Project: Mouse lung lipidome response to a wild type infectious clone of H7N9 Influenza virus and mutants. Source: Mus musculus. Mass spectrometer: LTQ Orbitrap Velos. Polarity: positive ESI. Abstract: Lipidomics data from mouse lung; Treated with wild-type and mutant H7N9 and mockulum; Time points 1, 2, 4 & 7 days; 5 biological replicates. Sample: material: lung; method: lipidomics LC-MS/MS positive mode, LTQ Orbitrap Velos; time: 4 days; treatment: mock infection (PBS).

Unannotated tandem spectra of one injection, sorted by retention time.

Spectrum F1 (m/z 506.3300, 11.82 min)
Dominant (> 50 %)	433.238 377.176
Major (15–50 %)	489.302 376.173 432.235
Minor (4–15 %)	184.072 375.171 340.306 126.025 280.140

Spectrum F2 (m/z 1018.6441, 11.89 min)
Dominant (> 50 %)	531.274 532.268
Minor (4–15 %)	533.297

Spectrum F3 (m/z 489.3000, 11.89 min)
Dominant (> 50 %)	377.177 376.173
Major (15–50 %)	320.111 321.114
Minor (4–15 %)	433.241 375.170 319.108

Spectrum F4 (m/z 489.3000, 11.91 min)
Dominant (> 50 %)	433.277
Major (15–50 %)	432.308
Minor (4–15 %)	377.208 376.211

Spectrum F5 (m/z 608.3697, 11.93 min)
Dominant (> 50 %)	590.410 549.260 510.448 591.441
Major (15–50 %)	423.398 548.284 545.384 505.240 565.357 552.355

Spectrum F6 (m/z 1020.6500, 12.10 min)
Dominant (> 50 %)	1002.541 933.366 373.304 700.381 837.084 532.379
Major (15–50 %)	901.864 887.442 835.647 938.715

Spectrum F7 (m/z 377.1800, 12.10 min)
Dominant (> 50 %)	321.114 377.178
Major (15–50 %)	320.112 265.051 264.049
Minor (4–15 %)	263.046 319.107

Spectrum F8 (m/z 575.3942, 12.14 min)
Dominant (> 50 %)	530.416 488.329 557.326
Minor (4–15 %)	477.254 491.340 558.258 487.274 357.261 499.204 533.521

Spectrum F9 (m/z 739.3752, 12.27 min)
Dominant (> 50 %)	721.489 554.457
Major (15–50 %)	681.421 642.719 696.616 540.784 636.294 618.129 680.367 720.696

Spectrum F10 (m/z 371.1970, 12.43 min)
Dominant (> 50 %)	355.085
Major (15–50 %)	215.014 329.017 259.222
Minor (4–15 %)	158.998 353.167 128.928 241.080 147.024 195.024

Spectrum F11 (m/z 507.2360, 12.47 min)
Dominant (> 50 %)	463.181 490.299 489.270
Major (15–50 %)	421.346 445.264 195.009 415.287 447.176 453.244 491.236

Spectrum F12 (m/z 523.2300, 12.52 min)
Dominant (> 50 %)	184.072
Major (15–50 %)	185.076 186.077
Minor (4–15 %)	153.027 151.028 104.107

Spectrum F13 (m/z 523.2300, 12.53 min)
Dominant (> 50 %)	505.416 504.345 465.280 184.097
Major (15–50 %)	481.319 186.097 185.043 506.445 478.359 477.421

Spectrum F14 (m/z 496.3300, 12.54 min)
Dominant (> 50 %)	184.072
Major (15–50 %)	104.107 185.076 186.077
Minor (4–15 %)	105.110 496.329 478.317 435.186

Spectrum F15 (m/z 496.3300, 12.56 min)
Dominant (> 50 %)	478.379
Minor (4–15 %)	184.027 479.449 451.395 441.088 185.017 104.057 186.000

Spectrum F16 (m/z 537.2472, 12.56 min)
Dominant (> 50 %)	300.061 299.060 149.044 282.050 281.050 416.035
Major (15–50 %)	345.975 344.974 184.072 360.028

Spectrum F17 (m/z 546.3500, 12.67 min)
Dominant (> 50 %)	529.410 528.374
Major (15–50 %)	184.048 185.043
Minor (4–15 %)	186.110 485.312 501.408 361.316

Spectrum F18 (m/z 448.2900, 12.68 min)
Dominant (> 50 %)	403.175
Minor (4–15 %)	242.970 432.127 329.186 313.288 392.110 417.213

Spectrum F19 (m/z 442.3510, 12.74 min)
Dominant (> 50 %)	442.352
Major (15–50 %)	397.244 239.160 383.298
Minor (4–15 %)	145.044 221.168 245.248 424.229 379.272 263.309

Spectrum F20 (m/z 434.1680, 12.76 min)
Dominant (> 50 %)	98.984 377.090
Major (15–50 %)	333.135 117.010 378.093 223.062 321.025 332.133 244.998 389.199

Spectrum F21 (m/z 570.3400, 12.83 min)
Dominant (> 50 %)	184.072 104.107
Major (15–50 %)	185.076 186.077 105.110
Minor (4–15 %)	509.201 552.333 570.342 167.979

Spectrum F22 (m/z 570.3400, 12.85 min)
Dominant (> 50 %)	552.347
Major (15–50 %)	553.435
Minor (4–15 %)	509.223 183.957 184.960

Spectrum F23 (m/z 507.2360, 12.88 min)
Dominant (> 50 %)	489.462 449.296 488.373
Major (15–50 %)	447.308 194.989 426.324 490.355 410.175 462.486 451.004

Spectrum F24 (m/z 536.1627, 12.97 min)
Dominant (> 50 %)	299.061 281.050 149.044
Major (15–50 %)	415.035 184.072 344.975 359.027
Minor (4–15 %)	167.055 221.083 223.062

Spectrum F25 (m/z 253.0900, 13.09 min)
Dominant (> 50 %)	235.160
Major (15–50 %)	210.980 194.996 217.191 59.055 207.213
Minor (4–15 %)	193.125 169.066 197.052 179.124

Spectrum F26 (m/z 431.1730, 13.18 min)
Dominant (> 50 %)	375.150 335.182
Major (15–50 %)	271.194 320.922 318.994 279.069 343.042
Minor (4–15 %)	241.180 215.097 353.229

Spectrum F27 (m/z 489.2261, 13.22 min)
Dominant (> 50 %)	433.352 471.344 444.329
Major (15–50 %)	431.038 400.947 432.272 472.343 429.107 413.101 426.349

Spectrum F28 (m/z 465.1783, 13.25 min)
Dominant (> 50 %)	433.182 387.239
Major (15–50 %)	409.125
Minor (4–15 %)	448.178 447.385

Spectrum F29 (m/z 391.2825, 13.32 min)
Dominant (> 50 %)	148.918 279.041
Major (15–50 %)	113.047 260.947 166.934
Minor (4–15 %)	71.071 373.302

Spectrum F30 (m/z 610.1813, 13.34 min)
Dominant (> 50 %)	355.068
Major (15–50 %)	285.008 221.083 184.072 299.060 149.044
Minor (4–15 %)	281.050 239.094 400.983 415.035

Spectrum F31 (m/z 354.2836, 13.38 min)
Dominant (> 50 %)	103.080 175.028
Major (15–50 %)	337.212
Minor (4–15 %)	267.025 336.362 309.253

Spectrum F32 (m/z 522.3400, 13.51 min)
Dominant (> 50 %)	184.072 104.107
Major (15–50 %)	522.343 185.076 186.077 105.110
Minor (4–15 %)	504.333

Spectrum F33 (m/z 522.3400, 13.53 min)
Dominant (> 50 %)	504.344 503.394
Major (15–50 %)	184.048
Minor (4–15 %)	185.010 504.968 186.029 502.363

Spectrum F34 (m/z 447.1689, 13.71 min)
Dominant (> 50 %)	335.111 391.084
Major (15–50 %)	431.106 279.086 271.191
Minor (4–15 %)	258.964 215.091 223.049 289.131 335.815

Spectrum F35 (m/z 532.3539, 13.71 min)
Dominant (> 50 %)	375.170 431.233
Major (15–50 %)	487.295
Minor (4–15 %)	532.351 319.109

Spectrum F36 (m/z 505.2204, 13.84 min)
Dominant (> 50 %)	445.260
Major (15–50 %)	100.112 364.278 163.015 124.999 310.171 95.084 267.769 134.969 484.416

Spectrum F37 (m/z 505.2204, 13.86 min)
Dominant (> 50 %)	488.358 487.344
Minor (4–15 %)	364.392 486.496 362.307 445.341 460.368

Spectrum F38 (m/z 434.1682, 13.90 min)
Dominant (> 50 %)	389.092
Major (15–50 %)	371.160 416.312 322.952 296.984
Minor (4–15 %)	415.319 417.295 321.078 387.984 353.257

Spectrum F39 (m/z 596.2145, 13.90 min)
Dominant (> 50 %)	195.041
Major (15–50 %)	290.056 346.119 132.044
Minor (4–15 %)	259.012 165.030 184.072 213.051 112.999 540.149

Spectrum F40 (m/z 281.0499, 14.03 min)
Dominant (> 50 %)	263.224
Major (15–50 %)	245.233 235.103
Minor (4–15 %)	264.276 221.235 239.216 253.243 246.192 169.195 223.082

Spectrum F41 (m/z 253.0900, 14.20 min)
Dominant (> 50 %)	235.209
Major (15–50 %)	211.065 195.048
Minor (4–15 %)	217.193 207.255 193.168 197.143 175.198

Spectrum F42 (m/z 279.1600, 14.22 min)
Dominant (> 50 %)	204.984
Major (15–50 %)	148.964 261.117
Minor (4–15 %)	261.892 236.954

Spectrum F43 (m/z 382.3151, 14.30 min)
Dominant (> 50 %)	103.018 175.010
Major (15–50 %)	364.296 337.214 365.340
Minor (4–15 %)	347.286 340.146 322.189

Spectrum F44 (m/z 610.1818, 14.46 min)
Dominant (> 50 %)	355.068
Major (15–50 %)	285.008 221.083 299.060 149.044
Minor (4–15 %)	281.050 239.094 400.983 415.034 184.072

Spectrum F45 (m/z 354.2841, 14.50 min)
Dominant (> 50 %)	103.058 175.035
Major (15–50 %)	337.243
Minor (4–15 %)	336.287 266.966 309.182

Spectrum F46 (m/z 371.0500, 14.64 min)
Dominant (> 50 %)	355.050
Major (15–50 %)	328.967 259.118
Minor (4–15 %)	353.245 128.974 241.152 146.968

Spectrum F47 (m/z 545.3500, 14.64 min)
Dominant (> 50 %)	184.072
Major (15–50 %)	104.107 185.076
Minor (4–15 %)	105.110 125.000

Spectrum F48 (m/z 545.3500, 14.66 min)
Dominant (> 50 %)	527.358
Major (15–50 %)	500.315 184.012
Minor (4–15 %)	528.430 482.377 499.248

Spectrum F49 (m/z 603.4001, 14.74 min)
Dominant (> 50 %)	545.372
Major (15–50 %)	518.404
Minor (4–15 %)	532.165 503.306 585.538 544.531 504.165 526.806

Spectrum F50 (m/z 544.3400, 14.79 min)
Dominant (> 50 %)	526.341
Major (15–50 %)	499.171 184.021
Minor (4–15 %)	527.349

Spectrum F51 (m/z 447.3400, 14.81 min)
Dominant (> 50 %)	431.104
Major (15–50 %)	289.042 141.002 307.123 429.256
Minor (4–15 %)	391.108 99.042 430.099 343.012 148.934

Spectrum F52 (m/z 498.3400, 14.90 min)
Dominant (> 50 %)	184.072
Major (15–50 %)	185.076 186.077

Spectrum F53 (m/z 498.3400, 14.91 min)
Dominant (> 50 %)	480.380 184.050
Major (15–50 %)	185.051 186.052
Minor (4–15 %)	453.399 481.501 435.316

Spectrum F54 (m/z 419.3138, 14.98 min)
Dominant (> 50 %)	275.050 127.128 401.258
Major (15–50 %)	293.106 374.296
Minor (4–15 %)	148.905 265.310 402.061 359.131 163.030

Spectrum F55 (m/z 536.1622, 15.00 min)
Dominant (> 50 %)	299.060 281.050 149.044
Major (15–50 %)	415.035 344.975
Minor (4–15 %)	359.027 167.055 221.083 223.062 341.016

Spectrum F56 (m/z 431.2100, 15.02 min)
Dominant (> 50 %)	431.209
Major (15–50 %)	98.984 225.043
Minor (4–15 %)	225.066 208.952 161.072 95.025
Trace (≤ 4 %)	361.024 337.191 210.949

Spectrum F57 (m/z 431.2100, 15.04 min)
Dominant (> 50 %)	225.027 320.909 343.035
Major (15–50 %)	318.927 413.246 375.182 337.153
Minor (4–15 %)	208.952 237.160 342.076

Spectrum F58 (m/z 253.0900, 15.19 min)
Dominant (> 50 %)	235.207 211.029
Major (15–50 %)	195.069 217.249
Minor (4–15 %)	193.080 197.191 177.007 165.133 175.190 155.156

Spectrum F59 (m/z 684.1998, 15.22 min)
Dominant (> 50 %)	359.027 341.016 355.068
Major (15–50 %)	221.083 149.044 429.087 225.042 285.008 239.093
Minor (4–15 %)	299.061

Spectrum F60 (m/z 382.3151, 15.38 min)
Dominant (> 50 %)	103.063
Major (15–50 %)	175.051 364.229 337.315 365.321
Minor (4–15 %)	327.064 323.296 346.318 338.140 319.262

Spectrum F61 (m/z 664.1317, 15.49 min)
Dominant (> 50 %)	607.261 608.430 646.425 647.519 479.474 645.730
Major (15–50 %)	621.516 604.480 605.626 583.330

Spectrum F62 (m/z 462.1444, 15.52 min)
Dominant (> 50 %)	434.156
Major (15–50 %)	100.112 290.284 433.152
Minor (4–15 %)	359.027 308.294 341.017 244.996 444.286 378.089

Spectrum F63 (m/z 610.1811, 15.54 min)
Dominant (> 50 %)	285.008 355.068 221.083
Major (15–50 %)	149.044 299.060 281.050 239.094 400.983
Minor (4–15 %)	418.993 344.974

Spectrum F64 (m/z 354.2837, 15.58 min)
Dominant (> 50 %)	103.059 175.061
Major (15–50 %)	337.217
Minor (4–15 %)	336.281 266.955 309.267

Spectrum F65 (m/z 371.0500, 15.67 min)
Dominant (> 50 %)	355.048
Major (15–50 %)	328.995
Minor (4–15 %)	259.093 352.953 194.979 330.148 128.900

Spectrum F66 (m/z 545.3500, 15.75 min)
Dominant (> 50 %)	184.072 146.981
Major (15–50 %)	104.107 486.264 340.291 185.076
Minor (4–15 %)	485.266 527.326 420.975 352.951

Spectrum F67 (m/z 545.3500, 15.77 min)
Dominant (> 50 %)	486.264 527.302
Major (15–50 %)	528.396 485.354 500.351 184.084
Minor (4–15 %)	487.298 185.014 482.274 499.414

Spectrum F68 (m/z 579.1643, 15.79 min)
Dominant (> 50 %)	549.223
Minor (4–15 %)	561.239 433.204 335.208 523.194

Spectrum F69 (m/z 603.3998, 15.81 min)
Dominant (> 50 %)	518.292 545.335
Minor (4–15 %)	585.227 586.162 505.406

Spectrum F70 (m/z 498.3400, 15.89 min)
Dominant (> 50 %)	184.072
Major (15–50 %)	104.107 185.076 186.077 498.344 105.110
Minor (4–15 %)	480.334

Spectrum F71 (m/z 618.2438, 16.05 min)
Dominant (> 50 %)	225.907 478.360 574.422 600.277
Major (15–50 %)	305.922 601.328
Minor (4–15 %)	573.261 559.310 346.048 288.944

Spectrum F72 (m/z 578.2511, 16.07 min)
Dominant (> 50 %)	560.244 321.924
Major (15–50 %)	518.403
Minor (4–15 %)	488.218 293.938

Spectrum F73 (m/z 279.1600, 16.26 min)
Dominant (> 50 %)	205.029
Major (15–50 %)	261.254 149.042
Minor (4–15 %)	167.013 243.239 223.191 181.090 221.181

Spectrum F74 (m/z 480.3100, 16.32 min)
Dominant (> 50 %)	339.284
Minor (4–15 %)	462.288

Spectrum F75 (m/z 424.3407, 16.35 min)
Dominant (> 50 %)	365.281 407.355
Major (15–50 %)	379.305 406.328 263.254
Minor (4–15 %)	245.215 366.314 361.341 230.279

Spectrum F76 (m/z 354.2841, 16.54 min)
Dominant (> 50 %)	103.087 175.083
Major (15–50 %)	337.293
Minor (4–15 %)	336.252 266.990 309.218

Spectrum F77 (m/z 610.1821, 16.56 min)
Dominant (> 50 %)	355.068
Major (15–50 %)	285.008 221.083 299.060 149.044
Minor (4–15 %)	281.050 239.094 184.072 400.983 415.035

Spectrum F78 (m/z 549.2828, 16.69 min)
Dominant (> 50 %)	531.448
Major (15–50 %)	504.210 491.327 489.324 530.408 513.339 435.120 505.582
Minor (4–15 %)	493.148 486.305

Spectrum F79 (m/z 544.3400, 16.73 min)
Dominant (> 50 %)	485.261 104.107
Major (15–50 %)	544.335
Minor (4–15 %)	184.072 146.981 443.077 339.288

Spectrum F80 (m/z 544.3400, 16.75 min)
Dominant (> 50 %)	485.231
Major (15–50 %)	499.133 526.334
Minor (4–15 %)	481.378 488.196

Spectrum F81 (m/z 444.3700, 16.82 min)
Dominant (> 50 %)	399.227 385.312 381.209 426.330
Major (15–50 %)	373.220 367.226 363.344 145.016 427.235 239.129

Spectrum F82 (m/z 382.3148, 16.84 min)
Dominant (> 50 %)	103.012 364.283 175.045
Major (15–50 %)	365.258 337.268 346.337
Minor (4–15 %)	319.199 322.326 347.313 339.057

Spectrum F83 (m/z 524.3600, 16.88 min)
Dominant (> 50 %)	506.357 505.376
Major (15–50 %)	183.999
Minor (4–15 %)	185.014 507.084 185.963 504.389 479.238

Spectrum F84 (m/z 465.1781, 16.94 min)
Dominant (> 50 %)	433.213 409.132 387.233
Major (15–50 %)	447.341 448.168 420.304 259.019
Minor (4–15 %)	405.282 419.435 446.434

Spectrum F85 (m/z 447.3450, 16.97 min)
Dominant (> 50 %)	431.094 289.142
Major (15–50 %)	140.989 307.146
Minor (4–15 %)	429.279 85.112 430.308 384.118 402.328 387.180

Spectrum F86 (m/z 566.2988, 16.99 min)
Dominant (> 50 %)	510.246
Major (15–50 %)	521.470 548.355 509.201 468.366 503.357 549.423 463.291 459.212
Minor (4–15 %)	557.689

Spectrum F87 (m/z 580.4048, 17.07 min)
Dominant (> 50 %)	524.309 522.475 535.345 183.983
Major (15–50 %)	562.373 466.265 517.421 482.541 439.408 465.289

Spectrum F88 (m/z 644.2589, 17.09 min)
Dominant (> 50 %)	626.305
Major (15–50 %)	600.463
Minor (4–15 %)	627.358 225.937 504.430 306.039

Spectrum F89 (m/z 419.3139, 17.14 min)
Dominant (> 50 %)	275.099 387.226 127.009 293.108
Major (15–50 %)	401.298 265.233
Minor (4–15 %)	363.168 148.982 402.177 359.189

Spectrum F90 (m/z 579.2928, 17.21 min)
Dominant (> 50 %)	465.167
Major (15–50 %)	561.558 523.207
Minor (4–15 %)	519.448 560.879 521.240 534.346 409.157 543.419

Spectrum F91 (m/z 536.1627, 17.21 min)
Dominant (> 50 %)	299.061 281.050 149.044
Major (15–50 %)	415.035 344.975 359.027
Minor (4–15 %)	167.055 221.084 184.072 223.063

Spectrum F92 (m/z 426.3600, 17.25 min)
Dominant (> 50 %)	367.299 381.296
Major (15–50 %)	265.250 297.203 283.157 408.304 269.207 409.279 311.236
Minor (4–15 %)	255.121

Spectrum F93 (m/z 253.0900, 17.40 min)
Dominant (> 50 %)	235.170 211.039
Major (15–50 %)	195.115 217.212 207.252
Minor (4–15 %)	193.066 197.183 135.126 225.268 123.114

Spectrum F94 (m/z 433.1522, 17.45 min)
Dominant (> 50 %)	377.044 335.153
Major (15–50 %)	279.139 320.950
Minor (4–15 %)	271.155 215.070 433.155 244.928 222.960

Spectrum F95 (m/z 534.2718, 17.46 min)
Dominant (> 50 %)	433.157
Major (15–50 %)	478.204
Minor (4–15 %)	489.078 433.785

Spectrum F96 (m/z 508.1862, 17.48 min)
Dominant (> 50 %)	367.282
Major (15–50 %)	223.062 299.060 355.068 281.049
Minor (4–15 %)	184.072 149.044 297.081

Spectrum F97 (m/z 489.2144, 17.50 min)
Dominant (> 50 %)	377.090 321.027 433.152 489.214
Major (15–50 %)	147.020 117.010
Minor (4–15 %)	165.030 347.078 175.015 241.063

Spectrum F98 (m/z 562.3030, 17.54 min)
Dominant (> 50 %)	544.363 433.278 503.353 517.377
Major (15–50 %)	499.362 506.329 526.446 545.393 464.279 502.371

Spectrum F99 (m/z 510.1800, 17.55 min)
Dominant (> 50 %)	184.072
Major (15–50 %)	104.107
Minor (4–15 %)	223.063 301.057 357.064

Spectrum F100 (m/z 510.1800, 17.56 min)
Dominant (> 50 %)	465.068 447.180
Major (15–50 %)	373.095
Minor (4–15 %)	299.094 492.385 463.939 446.422 225.057 297.044 149.018
